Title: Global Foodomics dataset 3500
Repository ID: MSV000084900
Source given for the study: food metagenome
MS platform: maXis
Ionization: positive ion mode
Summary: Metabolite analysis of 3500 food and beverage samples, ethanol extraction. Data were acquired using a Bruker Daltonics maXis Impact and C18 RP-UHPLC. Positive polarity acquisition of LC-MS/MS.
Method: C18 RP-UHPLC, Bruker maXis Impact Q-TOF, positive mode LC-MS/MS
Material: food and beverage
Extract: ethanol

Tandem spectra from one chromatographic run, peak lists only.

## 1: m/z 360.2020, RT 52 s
|mz|RelativeIntensity|
|:-:|:-:|
|102.093|0.069|
|123.117|0.037|
|159.029|0.104|
|202.107|0.031|
|203.054|0.349|
|204.058|0.058|
|220.082|0.318|
|260.112|1.000|
|261.116|0.092|
|360.201|0.307|

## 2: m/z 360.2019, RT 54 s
|mz|RelativeIntensity|
|:-:|:-:|
|84.082|0.038|
|85.067|0.051|
|99.044|0.073|
|101.024|0.035|
|102.089|0.050|
|126.055|0.044|
|144.066|0.050|
|159.030|0.090|
|203.055|0.507|
|220.082|0.318|
|260.112|1.000|
|261.117|0.172|
|360.202|0.292|

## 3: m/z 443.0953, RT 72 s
|mz|RelativeIntensity|
|:-:|:-:|
|107.050|0.141|
|189.051|0.067|
|205.024|0.042|
|223.028|0.104|
|232.988|0.044|
|233.041|1.000|
|234.045|0.133|
|241.037|0.100|
|259.053|0.028|

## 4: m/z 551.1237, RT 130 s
|mz|RelativeIntensity|
|:-:|:-:|
|135.047|0.055|
|145.031|0.073|
|161.058|0.057|
|163.039|1.000|
|164.043|0.129|
|195.085|0.159|
|255.017|0.046|
|273.030|0.130|
|323.056|0.047|
|393.054|0.047|
|405.064|0.057|
|411.061|0.149|
|412.068|0.044|
|429.069|0.205|

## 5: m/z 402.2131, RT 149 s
|mz|RelativeIntensity|
|:-:|:-:|
|102.089|0.060|
|123.118|0.290|
|124.117|0.060|
|145.049|0.355|
|202.107|1.000|
|203.111|0.171|
|228.126|0.074|
|402.217|0.185|

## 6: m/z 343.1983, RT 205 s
|mz|RelativeIntensity|
|:-:|:-:|
|84.081|0.033|
|99.044|0.034|
|101.025|0.047|
|102.092|0.047|
|123.117|0.258|
|124.120|0.027|
|143.095|0.084|
|145.050|0.476|
|162.075|0.054|
|202.107|1.000|
|203.110|0.086|
|228.120|0.055|
|243.144|0.059|
|324.219|0.049|

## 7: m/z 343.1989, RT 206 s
|mz|RelativeIntensity|
|:-:|:-:|
|81.072|0.093|
|102.092|0.099|
|105.035|0.895|
|106.038|0.083|
|123.043|0.128|
|123.118|0.214|
|139.073|0.079|
|145.049|0.650|
|167.035|0.210|
|197.012|0.124|
|202.107|1.000|
|203.110|0.103|
|228.123|0.084|
|261.073|0.298|

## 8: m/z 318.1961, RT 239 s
|mz|RelativeIntensity|
|:-:|:-:|
|115.038|0.056|
|117.032|0.053|
|135.043|0.264|
|143.000|0.088|
|145.026|0.119|
|163.038|1.000|
|164.040|0.088|
|185.012|0.099|
|200.985|0.067|
|203.022|0.068|
|218.998|0.151|
|237.007|0.203|
|255.016|0.229|
|273.028|0.276|

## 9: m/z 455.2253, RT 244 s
|mz|RelativeIntensity|
|:-:|:-:|
|203.054|0.026|
|223.129|0.020|
|385.184|1.000|
|386.188|0.186|
|387.193|0.053|
|455.226|0.311|

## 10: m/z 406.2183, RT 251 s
|mz|RelativeIntensity|
|:-:|:-:|
|123.117|0.103|
|149.061|0.102|
|206.120|0.181|
|404.212|0.081|
|406.216|1.000|

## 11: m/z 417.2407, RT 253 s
|mz|RelativeIntensity|
|:-:|:-:|
|89.061|0.066|
|119.050|0.027|
|133.086|0.048|
|137.023|0.274|
|147.044|0.170|
|167.071|0.024|
|177.112|0.039|
|211.077|0.034|
|239.071|0.055|
|242.060|0.024|
|257.082|1.000|
|258.085|0.086|

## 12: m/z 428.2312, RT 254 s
|mz|RelativeIntensity|
|:-:|:-:|
|89.061|0.043|
|133.084|0.072|
|202.106|0.058|
|269.081|0.146|
|277.097|0.093|
|425.224|0.157|
|425.724|0.159|
|428.230|1.000|

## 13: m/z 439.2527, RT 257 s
|mz|RelativeIntensity|
|:-:|:-:|
|87.044|0.031|
|89.061|0.153|
|123.117|0.031|
|133.087|0.099|
|135.040|0.039|
|144.077|0.032|
|177.111|0.077|
|203.052|0.030|
|257.151|0.073|
|275.163|0.034|
|298.166|0.030|
|437.139|0.030|
|437.214|1.000|

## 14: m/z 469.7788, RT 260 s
|mz|RelativeIntensity|
|:-:|:-:|
|111.079|0.039|
|127.039|0.360|
|133.066|0.072|
|151.038|0.101|
|151.075|0.161|
|161.060|0.226|
|162.063|0.052|
|179.071|0.277|
|180.073|0.056|
|191.071|0.076|
|193.085|0.521|
|194.091|0.086|
|197.081|1.000|
|198.082|0.064|

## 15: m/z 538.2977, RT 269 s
|mz|RelativeIntensity|
|:-:|:-:|
|133.089|0.094|
|137.060|0.033|
|277.184|0.038|
|279.132|0.033|
|333.059|0.039|
|535.278|0.083|
|538.297|1.000|

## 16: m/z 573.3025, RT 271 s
|mz|RelativeIntensity|
|:-:|:-:|
|123.117|0.093|
|145.049|0.129|
|162.077|0.050|
|202.108|1.000|
|203.110|0.114|
|228.124|0.030|
|284.187|0.024|
|293.173|0.024|
|573.302|0.217|

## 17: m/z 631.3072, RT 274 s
|mz|RelativeIntensity|
|:-:|:-:|
|123.118|0.287|
|125.096|0.196|
|163.038|0.060|
|181.052|0.033|
|202.107|0.428|
|260.113|0.174|
|326.196|0.264|
|327.203|0.046|
|333.167|0.059|
|373.198|1.000|
|374.201|0.188|
|399.215|0.074|
|584.308|0.029|
|631.306|0.471|

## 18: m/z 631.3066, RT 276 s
|mz|RelativeIntensity|
|:-:|:-:|
|123.116|0.068|
|177.053|0.038|
|179.066|0.036|
|202.107|0.038|
|203.056|0.103|
|216.126|0.032|
|220.082|0.054|
|260.112|1.000|
|261.117|0.187|
|269.080|0.045|
|286.126|0.050|
|373.195|0.039|
|431.199|0.031|
|631.307|0.222|

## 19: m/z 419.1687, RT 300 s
|mz|RelativeIntensity|
|:-:|:-:|
|131.002|0.055|
|203.052|0.124|
|257.082|0.063|
|257.113|0.384|
|419.169|1.000|

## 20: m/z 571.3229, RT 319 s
|mz|RelativeIntensity|
|:-:|:-:|
|81.072|0.040|
|123.118|0.390|
|124.123|0.043|
|145.050|0.039|
|202.107|0.569|
|203.106|0.043|
|324.218|0.371|
|325.222|0.071|
|331.184|0.047|
|371.218|1.000|
|372.224|0.222|
|373.223|0.049|
|397.236|0.040|
|571.322|0.568|

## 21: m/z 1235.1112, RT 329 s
|mz|RelativeIntensity|
|:-:|:-:|
|453.336|1.000|
|454.340|0.311|
|455.343|0.054|
|471.348|0.137|
|472.352|0.044|
|647.378|0.178|
|648.382|0.063|
|649.386|0.021|

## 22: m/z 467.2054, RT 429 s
|mz|RelativeIntensity|
|:-:|:-:|
|132.987|0.046|
|198.964|0.950|
|242.952|0.350|
|311.089|0.514|
|312.094|0.094|
|355.080|0.786|
|356.085|0.089|
|357.073|0.053|
|465.247|0.321|
|467.205|1.000|

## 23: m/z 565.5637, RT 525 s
|mz|RelativeIntensity|
|:-:|:-:|
|281.294|0.139|
|282.279|1.000|
|283.278|0.203|
|299.308|0.169|
|309.325|0.132|
|310.310|0.955|
|311.311|0.129|
|312.313|0.050|
|327.336|0.362|
|328.346|0.064|
|565.567|0.118|

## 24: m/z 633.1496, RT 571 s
|mz|RelativeIntensity|
|:-:|:-:|
|223.065|0.073|
|225.048|0.052|
|285.009|0.069|
|286.008|0.035|
|287.006|0.041|
|299.058|0.060|
|300.058|0.034|
|301.057|0.061|
|355.072|0.083|
|356.072|0.084|
|357.068|0.155|
|358.065|0.044|
|361.024|0.052|
|633.149|1.000|

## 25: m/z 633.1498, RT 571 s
|mz|RelativeIntensity|
|:-:|:-:|
|223.062|0.081|
|224.064|0.041|
|225.044|0.091|
|225.068|0.051|
|287.005|0.061|
|299.063|0.074|
|300.062|0.047|
|301.062|0.078|
|355.071|0.115|
|356.072|0.061|
|357.068|0.195|
|361.028|0.077|
|373.098|0.055|
|633.151|1.000|

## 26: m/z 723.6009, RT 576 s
|mz|RelativeIntensity|
|:-:|:-:|
|120.965|0.043|
|603.533|0.063|
|604.540|0.041|
|625.513|0.073|
|723.603|1.000|

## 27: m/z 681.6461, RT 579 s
|mz|RelativeIntensity|
|:-:|:-:|
|100.113|0.123|
|364.359|0.203|
|365.362|0.052|
|381.384|1.000|
|382.390|0.321|
|645.629|0.732|
|646.633|0.371|
|647.639|0.064|
|663.637|0.104|
|664.640|0.038|
|681.647|0.038|

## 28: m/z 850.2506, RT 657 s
|mz|RelativeIntensity|
|:-:|:-:|
|223.064|0.308|
|281.051|0.111|
|285.011|0.103|
|299.063|0.356|
|355.070|1.000|
|356.071|0.423|
|357.067|0.201|
|359.028|0.324|
|360.027|0.133|
|371.101|0.374|
|372.101|0.154|
|429.087|0.217|
|430.088|0.178|
|445.122|0.147|

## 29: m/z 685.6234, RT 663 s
|mz|RelativeIntensity|
|:-:|:-:|
|105.071|0.101|
|355.298|0.130|
|384.325|0.641|
|385.328|0.224|
|386.341|1.000|
|387.344|0.313|
|388.352|0.040|
|401.352|0.253|
|402.355|0.071|
|403.369|0.192|
|404.370|0.089|
|667.615|0.255|
|668.618|0.106|
|683.456|0.025|

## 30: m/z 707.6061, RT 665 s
|mz|RelativeIntensity|
|:-:|:-:|
|190.902|0.020|
|705.591|0.055|
|707.606|1.000|
